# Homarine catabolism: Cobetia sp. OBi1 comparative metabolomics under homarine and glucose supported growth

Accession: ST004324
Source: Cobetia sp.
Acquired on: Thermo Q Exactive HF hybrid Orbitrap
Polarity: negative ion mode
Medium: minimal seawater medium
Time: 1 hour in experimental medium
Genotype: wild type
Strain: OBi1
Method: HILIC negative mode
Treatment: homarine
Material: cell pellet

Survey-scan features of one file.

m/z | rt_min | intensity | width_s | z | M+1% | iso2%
172.957 | 11.03 | 8.2e6 | 21 | - | - | -
157.061 | 11.03 | 7.6e6 | 12 | 1 | 6 | -
154.946 | 11.03 | 2.3e6 | 11 | - | - | -
353.059 | 11.03 | 8.0e5 | 25 | 1 | 11 | -
174.954 | 11.03 | 5.8e5 | 20 | - | - | -
331.027 | 11.03 | 4.4e5 | 10 | 1 | 10 | -
292.891 | 11.03 | 3.2e5 | 17 | - | - | -
232.924 | 11.05 | 1.1e6 | 17 | - | - | -
173.957 | 11.09 | 8.4e5 | 20 | 1 | 15 | -
135.944 | 11.13 | 7.4e5 | 83 | - | - | -
126.904 | 11.16 | 1.2e6 | 4 | - | - | -
208.934 | 11.16 | 1.1e6 | 19 | - | - | -
210.931 | 11.16 | 4.0e5 | 20 | - | - | -
286.912 | 11.16 | 3.2e5 | 18 | - | - | -
137.939 | 11.19 | 3.2e5 | 105 | - | - | -
61.001 | 11.25 | 3.1e5 | 4 | - | - | -
188.056 | 11.27 | 3.5e5 | 12 | - | - | -
214.048 | 11.33 | 5.2e6 | 10 | 1 | 5 | 1
61.987 | 11.33 | 2.7e6 | 8 | - | - | -
320.011 | 11.38 | 8.3e5 | 19 | 1 | 11 | 8
146.045 | 11.43 | 5.1e7 | 14 | 1 | 6 | 1
102.055 | 11.43 | 5.6e6 | 15 | 1 | 5 | -
128.034 | 11.44 | 4.9e6 | 16 | 1 | 6 | -
296.038 | 11.44 | 1.2e6 | 17 | 1 | 10 | 9
315.081 | 11.44 | 7.4e5 | 13 | - | - | -
168.027 | 11.44 | 6.1e5 | 21 | 1 | 6 | -
61.987 | 11.50 | 2.4e6 | 23 | - | - | -
500.202 | 11.52 | 1.1e6 | 11 | 1 | 5 | -
353.149 | 11.55 | 3.5e6 | 12 | - | - | -
217.082 | 11.55 | 7.6e5 | 14 | 1 | 9 | -
352.146 | 11.55 | 4.4e5 | 13 | - | - | -
135.944 | 11.67 | 6.2e5 | 41 | - | - | -
132.029 | 11.72 | 3.0e6 | 12 | 1 | 5 | -
172.957 | 11.73 | 4.5e6 | 65 | - | - | -
173.957 | 11.73 | 5.2e5 | 63 | 1 | 14 | -
88.039 | 11.73 | 3.4e5 | 12 | - | - | -
109.040 | 11.80 | 5.8e5 | 9 | - | - | -
142.050 | 11.80 | 5.1e5 | 12 | 1 | 8 | -
300.049 | 11.83 | 4.6e5 | 14 | 1 | 8 | -
61.987 | 11.85 | 2.1e6 | 7 | - | - | -
268.086 | 11.85 | 7.3e5 | 12 | 1 | 10 | -
232.924 | 11.85 | 4.4e5 | 50 | - | - | -
154.946 | 11.92 | 1.2e6 | 65 | - | - | -
109.040 | 11.92 | 8.3e5 | 7 | - | - | -
61.987 | 11.95 | 2.1e6 | 7 | - | - | -
171.006 | 11.97 | 6.4e5 | 14 | - | - | -
122.047 | 12.04 | 3.2e5 | 4 | - | - | -
147.029 | 12.07 | 3.7e6 | 10 | 1 | 5 | 1
129.018 | 12.07 | 5.1e5 | 11 | 1 | 7 | -
121.043 | 12.11 | 9.8e6 | 10 | 1 | 5 | 1
77.053 | 12.11 | 4.0e5 | 10 | - | - | -
117.018 | 12.13 | 4.8e6 | 10 | 1 | 5 | -
73.028 | 12.13 | 4.0e5 | 17 | - | - | -
61.987 | 12.18 | 2.6e6 | 20 | - | - | -
80.964 | 12.18 | 1.6e6 | 222 | - | - | -
171.015 | 12.18 | 1.3e6 | 9 | 1 | 3 | 4
93.033 | 12.18 | 3.8e5 | 144 | - | - | -
101.023 | 12.21 | 5.9e5 | 6 | - | - | -
145.013 | 12.27 | 1.8e6 | 11 | 1 | 6 | -
109.040 | 12.32 | 8.5e5 | 22 | - | - | -
65.013 | 12.32 | 3.4e5 | 22 | - | - | -
106.040 | 12.35 | 4.0e6 | 34 | - | - | -
132.056 | 12.35 | 6.7e5 | 33 | 1 | 9 | -
145.051 | 12.35 | 5.2e5 | 10 | - | - | -
91.029 | 12.35 | 5.0e5 | 91 | - | - | -
131.035 | 12.35 | 3.3e5 | 8 | - | - | -
353.149 | 12.37 | 4.1e6 | 12 | - | - | -
416.145 | 12.37 | 3.5e5 | 12 | - | - | -
375.131 | 12.37 | 3.3e5 | 13 | - | - | -
352.146 | 12.39 | 4.7e5 | 13 | - | - | -
96.959 | 12.44 | 4.2e5 | 7 | - | - | -
116.927 | 12.53 | 4.9e5 | 104 | - | - | -
165.018 | 12.62 | 1.1e6 | 10 | 1 | 9 | -
133.013 | 12.70 | 4.3e6 | 12 | 1 | 5 | 1
115.002 | 12.70 | 4.1e5 | 11 | 1 | 4 | -
259.022 | 12.72 | 8.0e5 | 16 | 1 | 8 | -
100.984 | 12.72 | 3.2e5 | 101 | - | - | -
116.927 | 12.79 | 4.4e5 | 16 | - | - | -
116.927 | 12.88 | 4.6e5 | 13 | - | - | -
126.904 | 12.94 | 5.8e5 | 7 | - | - | -
126.904 | 13.14 | 1.3e6 | 5 | - | - | -
267.072 | 13.15 | 7.3e5 | 4 | 1 | 7 | -
96.959 | 13.15 | 4.8e5 | 14 | - | - | -
61.987 | 13.21 | 1.6e6 | 16 | - | - | -
109.040 | 13.26 | 8.6e5 | 28 | - | - | -
91.029 | 13.26 | 5.6e5 | 10 | - | - | -
65.013 | 13.26 | 3.3e5 | 6 | - | - | -
171.990 | 13.42 | 1.1e6 | 10 | - | - | -
126.904 | 13.44 | 4.7e5 | 4 | - | - | -
259.022 | 13.44 | 3.5e5 | 19 | 1 | 9 | -
96.976 | 13.46 | 4.3e5 | 5 | - | - | -
98.966 | 13.54 | 4.2e5 | 8 | - | - | -
96.976 | 13.59 | 4.5e5 | 8 | - | - | -
116.927 | 13.70 | 5.6e5 | 41 | - | - | -
205.035 | 13.72 | 3.7e5 | 5 | - | - | -
126.904 | 13.76 | 7.6e5 | 4 | - | - | -
134.894 | 13.76 | 3.7e5 | 4 | - | - | -
88.987 | 13.77 | 1.2e6 | 9 | - | - | -
61.000 | 13.81 | 8.5e5 | 9 | - | - | -
145.051 | 13.81 | 5.6e5 | 7 | - | - | -
254.894 | 13.81 | 3.2e5 | 25 | - | - | -
140.976 | 13.82 | 2.7e6 | 8 | - | - | -
95.983 | 13.82 | 1.3e6 | 8 | - | - | -
97.009 | 13.82 | 5.2e5 | 13 | - | - | -
227.059 | 13.82 | 3.7e5 | 6 | - | - | -
112.998 | 13.82 | 3.4e5 | 81 | - | - | -
195.926 | 13.84 | 2.6e6 | 16 | - | - | -
448.915 | 13.84 | 6.1e5 | 14 | - | - | -
176.997 | 13.84 | 5.8e5 | 13 | - | - | -
96.959 | 13.86 | 1.1e9 | 15 | 1 | 0 | 5
97.958 | 13.86 | 9.3e6 | 10 | - | - | -
292.895 | 13.86 | 4.8e6 | 11 | - | - | -
79.956 | 13.86 | 2.5e6 | 15 | - | - | -
505.856 | 13.86 | 9.5e5 | 8 | - | - | -
96.712 | 13.86 | 8.0e5 | 8 | - | - | -
128.034 | 13.86 | 7.1e5 | 32 | - | - | -
294.890 | 13.86 | 6.8e5 | 10 | - | - | -
84.008 | 13.86 | 6.5e5 | 20 | - | - | -
620.849 | 13.86 | 5.8e5 | 6 | - | - | -
314.865 | 13.86 | 4.7e5 | 12 | - | - | -
100.959 | 13.86 | 4.2e5 | 17 | - | - | -
194.927 | 13.87 | 1.7e8 | 15 | - | - | -
196.923 | 13.87 | 1.6e7 | 14 | - | - | -
176.916 | 13.87 | 2.9e6 | 13 | - | - | -
196.930 | 13.87 | 2.9e6 | 15 | - | - | -
174.937 | 13.87 | 1.1e6 | 20 | - | - | -
97.206 | 13.87 | 8.9e5 | 16 | - | - | -
390.862 | 13.87 | 7.9e5 | 10 | - | - | -
407.889 | 13.87 | 4.5e5 | 9 | - | - | -
95.951 | 13.87 | 4.5e5 | 14 | - | - | -
100.954 | 13.87 | 3.4e5 | 9 | - | - | -
314.877 | 13.89 | 7.1e5 | 17 | - | - | -
337.906 | 13.89 | 3.5e5 | 23 | - | - | -
96.977 | 13.90 | 1.9e6 | 19 | - | - | -
61.001 | 13.90 | 9.0e5 | 15 | - | - | -
227.055 | 13.90 | 3.9e5 | 6 | - | - | -
198.918 | 13.90 | 3.4e5 | 14 | - | - | -
106.040 | 13.92 | 3.5e6 | 4 | - | - | -
107.035 | 13.92 | 1.5e6 | 17 | - | - | -
96.712 | 13.92 | 9.7e5 | 10 | - | - | -
109.039 | 13.92 | 8.0e5 | 33 | - | - | -
98.966 | 13.92 | 7.8e5 | 27 | - | - | -
145.051 | 13.92 | 5.6e5 | 5 | - | - | -
65.013 | 13.92 | 5.1e5 | 9 | - | - | -
92.024 | 13.92 | 4.1e5 | 8 | - | - | -
61.987 | 13.94 | 2.7e6 | 17 | - | - | -
216.909 | 13.94 | 1.8e6 | 22 | - | - | -
195.931 | 13.94 | 5.1e5 | 14 | - | - | -
198.927 | 13.94 | 3.3e5 | 11 | - | - | -
123.901 | 13.97 | 4.5e5 | 40 | - | - | -
214.080 | 13.97 | 3.4e5 | 237 | - | - | -
255.233 | 13.98 | 6.0e5 | 55 | - | - | -
112.998 | 13.98 | 3.6e5 | 114 | - | - | -
114.935 | 13.98 | 3.4e5 | 99 | - | - | -
61.115 | 13.98 | 3.3e5 | 24 | - | - | -
61.996 | 14.00 | 1.1e6 | 26 | - | - | -
61.987 | 14.02 | 2.9e6 | 9 | - | - | -
61.995 | 14.05 | 1.1e7 | 36 | - | - | -
62.996 | 14.05 | 8.4e6 | 50 | 1 | 2 | -
61.001 | 14.07 | 6.9e5 | 15 | - | - | -
118.941 | 14.09 | 9.1e5 | 19 | - | - | -
68.013 | 14.09 | 4.9e5 | 9 | - | - | -
107.035 | 14.10 | 1.3e6 | 5 | - | - | -
91.029 | 14.10 | 5.8e5 | 6 | - | - | -
65.013 | 14.10 | 5.1e5 | 6 | - | - | -
148.051 | 14.10 | 3.3e5 | 6 | - | - | -
191.019 | 14.30 | 6.2e6 | 10 | 1 | 6 | 1
111.008 | 14.30 | 4.2e5 | 11 | - | - | -
118.941 | 14.35 | 6.0e5 | 28 | - | - | -
61.987 | 14.37 | 1.6e6 | 6 | - | - | -
134.894 | 14.42 | 6.7e5 | 4 | - | - | -
254.991 | 14.44 | 3.3e5 | 12 | - | - | -
61.987 | 14.48 | 1.5e6 | 11 | - | - | -
109.040 | 14.51 | 9.7e5 | 12 | - | - | -
194.905 | 14.58 | 9.4e5 | 124 | - | - | -
61.987 | 14.68 | 1.4e6 | 8 | - | - | -
109.040 | 14.75 | 8.8e5 | 16 | - | - | -
61.987 | 14.86 | 2.0e6 | 14 | - | - | -
91.029 | 14.86 | 5.6e5 | 10 | - | - | -
92.024 | 14.86 | 4.7e5 | 51 | - | - | -
80.964 | 14.88 | 1.3e6 | 225 | - | - | -
98.966 | 14.95 | 6.0e5 | 13 | - | - | -
134.894 | 14.95 | 5.4e5 | 4 | - | - | -
194.927 | 14.95 | 3.5e5 | 4 | - | - | -
91.029 | 14.96 | 6.6e5 | 8 | - | - | -
136.051 | 14.96 | 3.4e5 | 34 | - | - | -
61.987 | 15.02 | 1.8e6 | 8 | - | - | -
131.035 | 15.02 | 4.0e5 | 19 | - | - | -
120.056 | 15.02 | 3.6e5 | 28 | - | - | -
91.029 | 15.13 | 5.2e5 | 7 | - | - | -
134.894 | 15.16 | 3.3e5 | 4 | - | - | -
61.987 | 15.23 | 1.7e6 | 17 | - | - | -
116.927 | 15.36 | 2.0e6 | 130 | - | - | -
61.987 | 15.43 | 1.5e6 | 16 | - | - | -
95.979 | 15.43 | 4.6e5 | 111 | - | - | -
98.966 | 15.43 | 3.7e5 | 5 | - | - | -
135.944 | 15.45 | 5.2e5 | 58 | - | - | -
134.894 | 15.52 | 7.7e5 | 4 | - | - | -
126.904 | 15.52 | 3.1e5 | 4 | - | - | -
98.966 | 15.53 | 4.6e5 | 6 | - | - | -
134.894 | 15.67 | 3.3e5 | 4 | - | - | -
202.119 | 15.69 | 4.1e5 | 26 | - | - | -
61.987 | 15.80 | 1.8e6 | 11 | - | - | -
91.029 | 15.85 | 5.9e5 | 65 | - | - | -
109.040 | 15.87 | 1.0e6 | 85 | - | - | -
134.894 | 15.87 | 5.8e5 | 4 | - | - | -
92.024 | 15.87 | 4.2e5 | 17 | - | - | -
98.966 | 15.87 | 3.9e5 | 14 | - | - | -
126.904 | 15.87 | 3.9e5 | 4 | - | - | -
61.987 | 15.93 | 1.6e6 | 21 | - | - | -
135.944 | 15.93 | 5.8e5 | 40 | - | - | -
100.984 | 16.13 | 3.4e5 | 29 | - | - | -
61.987 | 16.26 | 1.3e6 | 13 | - | - | -
100.984 | 16.36 | 3.3e5 | 12 | - | - | -
134.894 | 16.44 | 3.6e5 | 5 | - | - | -
136.051 | 16.44 | 3.5e5 | 33 | - | - | -
112.936 | 16.49 | 4.4e5 | 11 | - | - | -
61.987 | 16.50 | 1.4e6 | 10 | - | - | -
91.029 | 16.52 | 7.9e5 | 10 | - | - | -
122.035 | 16.52 | 3.9e5 | 21 | - | - | -
100.984 | 16.52 | 3.3e5 | 4 | - | - | -
135.944 | 16.54 | 6.1e5 | 41 | - | - | -
92.024 | 16.54 | 5.4e5 | 18 | 1 | 6 | -
120.056 | 16.54 | 4.3e5 | 16 | 1 | 9 | -
61.987 | 16.59 | 1.5e6 | 5 | - | - | -
126.904 | 16.59 | 3.6e5 | 4 | - | - | -
267.072 | 16.59 | 3.3e5 | 5 | - | - | -
98.966 | 16.59 | 3.3e5 | 11 | - | - | -
132.056 | 16.63 | 7.9e5 | 50 | - | - | -
91.029 | 16.63 | 7.7e5 | 26 | - | - | -
134.035 | 16.63 | 3.5e5 | 40 | - | - | -
61.987 | 16.77 | 1.3e6 | 7 | - | - | -
122.035 | 16.78 | 3.5e5 | 4 | - | - | -
95.024 | 16.80 | 3.4e5 | 51 | - | - | -
244.166 | 16.87 | 3.3e5 | 24 | 1 | 15 | -
61.987 | 16.89 | 1.2e6 | 8 | - | - | -
135.944 | 16.89 | 5.9e5 | 4 | - | - | -
91.029 | 17.01 | 5.4e5 | 4 | - | - | -
100.984 | 17.08 | 3.6e5 | 31 | - | - | -
91.029 | 17.13 | 6.3e5 | 10 | - | - | -
135.944 | 17.22 | 6.7e5 | 25 | - | - | -
61.987 | 17.24 | 1.1e6 | 4 | - | - | -
61.987 | 17.32 | 1.4e6 | 4 | - | - | -
91.029 | 17.32 | 6.5e5 | 8 | - | - | -
122.035 | 17.39 | 3.4e5 | 8 | - | - | -
135.944 | 17.43 | 6.5e5 | 6 | - | - | -
61.987 | 17.50 | 1.5e6 | 11 | - | - | -
107.035 | 17.53 | 1.9e6 | 28 | - | - | -
91.029 | 17.53 | 8.0e5 | 16 | - | - | -
120.056 | 17.53 | 4.6e5 | 24 | 1 | 7 | -
122.035 | 17.53 | 4.2e5 | 8 | 1 | 7 | -
107.043 | 17.53 | 3.4e5 | 20 | - | - | -
130.040 | 17.53 | 3.4e5 | 19 | 1 | 9 | -
100.984 | 17.57 | 3.7e5 | 25 | - | - | -
61.987 | 17.67 | 1.3e6 | 10 | - | - | -
91.029 | 17.69 | 6.6e5 | 25 | - | - | -
122.035 | 17.69 | 3.4e5 | 22 | - | - | -
116.927 | 17.77 | 6.0e5 | 7 | - | - | -
100.984 | 17.77 | 3.6e5 | 15 | - | - | -
61.987 | 17.83 | 1.3e6 | 11 | - | - | -
116.927 | 17.86 | 5.5e5 | 16 | - | - | -
100.984 | 17.95 | 3.8e5 | 33 | - | - | -
135.944 | 17.98 | 8.8e5 | 94 | - | - | -
80.964 | 18.05 | 1.2e6 | 243 | - | - | -
96.968 | 18.09 | 6.4e5 | 31 | - | - | -
61.987 | 18.11 | 1.6e6 | 17 | - | - | -
98.024 | 18.14 | 3.2e5 | 181 | - | - | -
122.035 | 18.16 | 4.0e5 | 17 | - | - | -
61.001 | 18.16 | 3.3e5 | 44 | - | - | -
95.024 | 18.19 | 3.8e5 | 66 | - | - | -
137.939 | 18.23 | 3.6e5 | 217 | 1 | 11 | -
61.987 | 18.28 | 1.5e6 | 14 | - | - | -
116.927 | 18.30 | 5.8e5 | 37 | - | - | -
95.979 | 18.30 | 4.7e5 | 234 | - | - | -
92.024 | 18.35 | 7.5e5 | 31 | - | - | -
122.035 | 18.35 | 5.9e5 | 9 | 1 | 6 | -
136.051 | 18.35 | 5.8e5 | 53 | - | - | -
131.035 | 18.35 | 5.2e5 | 27 | - | - | -
134.035 | 18.35 | 4.6e5 | 13 | - | - | -
120.056 | 18.35 | 4.5e5 | 72 | - | - | -
66.008 | 18.35 | 3.7e5 | 5 | - | - | -
107.024 | 18.35 | 3.4e5 | 72 | - | - | -
99.019 | 18.35 | 3.4e5 | 79 | - | - | -
108.019 | 18.35 | 3.3e5 | 27 | - | - | -
93.008 | 18.35 | 3.3e5 | 24 | - | - | -
90.009 | 18.35 | 3.3e5 | 12 | - | - | -
100.984 | 18.46 | 3.6e5 | 5 | - | - | -
61.987 | 18.51 | 1.2e6 | 4 | - | - | -
61.987 | 18.56 | 1.3e6 | 5 | - | - | -
100.984 | 18.59 | 3.5e5 | 8 | - | - | -
96.968 | 18.63 | 6.7e5 | 11 | - | - | -
100.984 | 18.87 | 3.9e5 | 34 | - | - | -
61.987 | 18.91 | 1.4e6 | 7 | - | - | -
183.112 | 18.91 | 7.1e5 | 28 | - | - | -
122.035 | 18.91 | 4.0e5 | 26 | - | - | -
92.024 | 18.92 | 5.3e5 | 45 | - | - | -
96.969 | 18.97 | 7.2e5 | 41 | - | - | -
116.927 | 18.97 | 6.3e5 | 129 | - | - | -
61.987 | 19.01 | 1.4e6 | 8 | - | - | -
61.987 | 19.13 | 1.4e6 | 8 | - | - | -
122.035 | 19.33 | 3.4e5 | 6 | - | - | -
61.987 | 19.35 | 1.2e6 | 11 | - | - | -
122.035 | 19.51 | 4.1e5 | 10 | - | - | -
120.056 | 19.52 | 3.6e5 | 42 | - | - | -
61.987 | 19.58 | 1.5e6 | 10 | - | - | -
122.035 | 19.64 | 3.9e5 | 7 | - | - | -
61.987 | 19.69 | 1.4e6 | 8 | - | - | -
135.944 | 19.69 | 3.9e5 | 80 | - | - | -
100.984 | 19.81 | 3.9e5 | 40 | - | - | -
61.987 | 19.83 | 1.4e6 | 7 | - | - | -
122.035 | 19.85 | 4.6e5 | 16 | - | - | -
120.056 | 19.85 | 4.0e5 | 59 | - | - | -
131.035 | 19.85 | 3.8e5 | 78 | - | - | -
96.969 | 19.86 | 5.4e5 | 157 | - | - | -
61.987 | 19.91 | 1.3e6 | 13 | - | - | -
122.035 | 20.08 | 4.2e5 | 16 | 1 | 8 | -
61.987 | 20.18 | 1.2e6 | 6 | - | - | -
100.984 | 20.20 | 3.7e5 | 27 | - | - | -
61.987 | 20.34 | 1.3e6 | 16 | - | - | -
66.008 | 20.62 | 3.4e5 | 10 | - | - | -
76.987 | 20.62 | 3.2e5 | 6 | - | - | -
92.024 | 20.63 | 6.5e5 | 114 | - | - | -
122.035 | 20.63 | 5.2e5 | 49 | 1 | 9 | -
82.029 | 20.63 | 4.5e5 | 177 | - | - | -
61.987 | 20.65 | 1.3e6 | 9 | - | - | -
107.024 | 20.65 | 3.4e5 | 35 | - | - | -
61.987 | 20.76 | 1.3e6 | 15 | - | - | -
100.984 | 20.84 | 3.9e5 | 28 | - | - | -
82.029 | 20.89 | 4.6e5 | 10 | - | - | -
134.035 | 20.89 | 3.8e5 | 17 | - | - | -
107.024 | 20.89 | 3.7e5 | 15 | - | - | -
81.045 | 20.89 | 3.4e5 | 149 | - | - | -
98.024 | 20.89 | 3.4e5 | 73 | - | - | -
74.993 | 20.89 | 3.3e5 | 65 | - | - | -
120.056 | 20.93 | 3.8e5 | 25 | 1 | 7 | -
61.987 | 21.07 | 1.2e6 | 15 | - | - | -
122.035 | 21.12 | 4.1e5 | 5 | - | - | -
74.993 | 21.16 | 3.3e5 | 60 | - | - | -
61.987 | 21.23 | 1.0e6 | 4 | - | - | -
100.984 | 21.23 | 3.8e5 | 7 | - | - | -
82.029 | 21.24 | 4.2e5 | 9 | - | - | -
76.987 | 21.24 | 3.2e5 | 5 | - | - | -
61.987 | 21.31 | 1.3e6 | 7 | - | - | -
98.024 | 21.35 | 3.3e5 | 16 | - | - | -
100.984 | 21.37 | 4.3e5 | 12 | - | - | -
106.040 | 21.45 | 6.0e6 | 255 | - | - | -
61.987 | 21.45 | 1.3e6 | 6 | - | - | -
116.927 | 21.45 | 4.9e5 | 27 | - | - | -
91.029 | 21.47 | 1.0e6 | 139 | - | - | -
105.045 | 21.47 | 3.8e5 | 155 | - | - | -
99.019 | 21.47 | 3.5e5 | 19 | - | - | -
122.035 | 21.52 | 6.3e5 | 30 | - | - | -
131.035 | 21.52 | 4.5e5 | 56 | - | - | -
97.040 | 21.52 | 4.1e5 | 164 | 1 | 6 | -
130.040 | 21.52 | 3.6e5 | 32 | 1 | 8 | -
100.984 | 21.56 | 4.1e5 | 15 | - | - | -
61.987 | 21.68 | 1.1e6 | 8 | - | - | -
109.040 | 21.80 | 2.1e6 | 156 | - | - | -
61.987 | 21.80 | 1.1e6 | 4 | - | - | -
92.024 | 21.80 | 7.9e5 | 42 | - | - | -
148.051 | 21.80 | 6.3e5 | 41 | - | - | -
134.035 | 21.80 | 4.8e5 | 55 | - | - | -
83.024 | 21.82 | 2.8e6 | 256 | 1 | 4 | -
136.051 | 21.82 | 7.0e5 | 55 | - | - | -
122.035 | 21.82 | 6.2e5 | 10 | - | - | -
95.024 | 21.82 | 4.8e5 | 55 | 1 | 5 | -
97.040 | 21.82 | 4.3e5 | 26 | - | - | -
107.024 | 21.82 | 4.1e5 | 48 | - | - | -
110.035 | 21.82 | 3.5e5 | 139 | - | - | -
82.040 | 21.82 | 3.4e5 | 154 | - | - | -
124.051 | 21.82 | 3.3e5 | 56 | - | - | -
61.987 | 21.87 | 1.1e6 | 4 | - | - | -
94.992 | 21.87 | 4.7e5 | 194 | - | - | -
116.927 | 21.94 | 5.8e5 | 31 | - | - | -
